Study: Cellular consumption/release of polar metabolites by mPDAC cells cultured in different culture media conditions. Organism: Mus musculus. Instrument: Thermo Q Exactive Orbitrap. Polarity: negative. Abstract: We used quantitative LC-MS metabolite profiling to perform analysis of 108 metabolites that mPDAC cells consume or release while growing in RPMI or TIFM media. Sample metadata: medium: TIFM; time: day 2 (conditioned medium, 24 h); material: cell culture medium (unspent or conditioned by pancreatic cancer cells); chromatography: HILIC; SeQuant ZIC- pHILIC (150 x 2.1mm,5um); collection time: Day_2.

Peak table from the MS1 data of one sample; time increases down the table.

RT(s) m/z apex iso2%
665 159.068 2.1e4 -
667 217.991 1.2e5 -
667 161.995 8.8e4 -
667 295.969 7.5e4 -
667 344.979 5.7e4 -
667 236.025 5.0e4 -
667 140.019 4.9e4 -
667 140.007 4.9e4 -
667 313.979 4.8e4 -
667 324.998 4.2e4 -
667 233.080 2.6e4 -
667 214.037 2.3e4 -
667 370.034 2.0e4 -
668 254.062 2.4e5 -
668 306.992 1.9e5 -
668 281.033 1.4e5 -
668 402.981 1.1e5 -
668 384.970 1.0e5 -
668 375.037 9.1e4 -
668 236.046 6.2e4 -
668 245.032 5.7e4 -
668 352.112 3.9e4 -
668 209.069 3.7e4 -
668 307.119 2.9e4 -
669 330.904 2.2e5 -
669 234.915 1.3e5 -
669 284.949 1.2e5 -
669 259.973 6.7e4 -
669 334.102 5.4e4 -
669 248.010 4.9e4 -
669 297.958 3.7e4 -
669 158.945 3.1e4 -
669 379.011 2.7e4 -
669 476.988 2.4e4 -
669 138.981 2.0e4 -
670 314.883 2.5e5 -
670 272.926 1.3e5 -
670 455.928 4.5e4 -
670 553.907 4.0e4 -
670 255.915 3.6e4 -
670 192.025 3.4e4 -
670 256.912 2.4e4 -
670 84.007 2.3e4 -
670 141.010 2.3e4 -
671 424.969 1.5e5 -
671 335.969 8.9e4 -
671 450.090 4.6e4 -
671 357.951 4.4e4 -
671 432.079 3.2e4 -
671 553.751 2.5e4 -
671 334.024 2.2e4 -
671 770.924 2.2e4 -
673 433.946 8.7e4 -
673 651.885 5.7e4 -
673 115.004 4.5e4 -
673 555.870 2.9e4 -
673 749.864 2.5e4 -
674 96.979 1.3e5 -
674 531.923 1.2e5 -
674 136.963 9.4e4 -
674 629.903 8.5e4 -
674 132.947 6.1e4 -
674 727.881 4.5e4 -
674 136.951 4.2e4 -
674 194.998 4.0e4 -
674 279.024 2.5e4 -
674 492.827 2.0e4 -
675 98.975 2.1e5 -
675 158.927 5.2e4 -
675 134.944 3.2e4 -
675 260.911 2.1e4 -
676 103.005 1.1e5 -
676 178.942 4.3e4 -
676 423.968 4.2e4 -
676 684.839 3.8e4 -
676 106.015 2.7e4 -
676 212.891 2.5e4 -
677 294.930 1.5e5 -
677 432.860 1.5e5 -
677 414.849 1.4e5 -
677 586.859 1.3e5 -
677 175.948 4.7e4 -
677 804.797 3.9e4 -
677 73.233 2.2e4 -
679 118.952 1.7e5 -
679 140.978 1.1e5 -
679 180.953 9.0e4 -
679 706.820 8.2e4 -
679 200.945 7.4e4 -
679 96.961 7.3e4 -
679 201.977 7.2e4 -
679 266.970 5.6e4 -
679 392.908 5.2e4 -
679 730.765 4.0e4 -
679 496.867 4.0e4 -
679 199.949 2.7e4 -
680 510.863 1.8e5 -
680 216.930 1.7e5 -
680 608.841 1.4e5 -
680 96.966 1.2e5 -
680 72.993 3.9e4 -
681 328.971 1.9e5 -
681 168.992 1.4e5 -
681 88.799 2.2e4 -
681 364.948 2.1e4 -
682 632.787 7.4e4 -
682 630.824 4.6e4 -
682 728.802 4.0e4 -
682 96.963 3.8e4 -
682 85.250 3.4e4 -
682 198.920 3.2e4 -
682 168.753 3.1e4 -
682 185.966 2.7e4 -
682 96.133 2.4e4 -
682 93.443 2.3e4 -
682 98.828 2.1e4 -
683 133.004 1.7e5 -
683 238.979 1.2e5 -
683 159.474 1.1e5 -
683 334.959 6.0e4 -
683 534.808 5.7e4 -
683 326.063 5.0e4 -
683 159.534 4.8e4 -
683 115.989 4.1e4 -
683 865.192 3.9e4 -
683 136.086 3.4e4 -
683 117.436 3.2e4 -
683 360.119 3.2e4 -
683 97.989 2.5e4 -
685 294.402 5.0e4 -
685 662.404 5.0e4 -
685 244.966 4.5e4 -
685 128.692 3.6e4 -
685 88.767 3.6e4 -
685 115.603 3.3e4 -
685 119.313 3.1e4 -
685 205.873 3.1e4 -
685 506.351 2.9e4 -
685 85.217 2.9e4 -
685 329.089 2.6e4 -
685 87.046 2.4e4 -
685 79.105 2.4e4 -
685 98.940 2.2e4 -
686 314.908 1.9e5 -
686 267.038 1.6e5 -
686 159.478 1.0e5 -
686 87.009 8.1e4 -
686 532.845 5.9e4 -
686 159.417 5.5e4 -
686 195.016 4.7e4 -
686 245.158 4.6e4 -
686 350.361 4.6e4 -
686 264.923 4.0e4 -
686 125.903 4.0e4 -
686 216.295 3.8e4 -
686 119.947 3.8e4 -
686 221.007 3.5e4 -
686 232.614 3.5e4 -
686 89.206 3.5e4 -
686 121.884 3.4e4 -
686 86.022 3.4e4 -
686 74.235 3.2e4 -
686 82.274 3.1e4 -
686 301.903 2.8e4 -
686 197.527 2.8e4 -
686 81.046 2.4e4 -
687 274.027 2.1e5 -
687 423.935 1.5e5 -
687 72.994 1.4e5 -
687 637.887 8.8e4 -
687 278.040 7.9e4 -
687 188.417 7.2e4 -
687 454.842 7.0e4 -
687 271.051 6.7e4 -
687 352.916 6.7e4 -
687 753.660 6.3e4 -
687 98.831 5.2e4 -
687 159.012 4.8e4 -
687 85.212 4.5e4 -
687 92.471 4.3e4 -
687 105.986 4.1e4 -
687 149.317 4.0e4 -
687 458.856 3.9e4 -
687 74.228 3.8e4 -
687 384.523 3.7e4 -
687 94.773 3.5e4 -
687 97.521 3.4e4 -
687 395.751 3.3e4 -
687 74.208 3.2e4 -
687 104.414 3.1e4 -
687 271.319 3.1e4 -
687 98.800 2.7e4 -
687 103.899 2.6e4 -
687 74.224 2.5e4 -
687 75.477 2.3e4 -
687 90.447 2.3e4 -
688 139.033 2.1e5 -
688 132.993 1.8e5 -
688 137.023 1.8e5 -
688 133.025 1.4e5 -
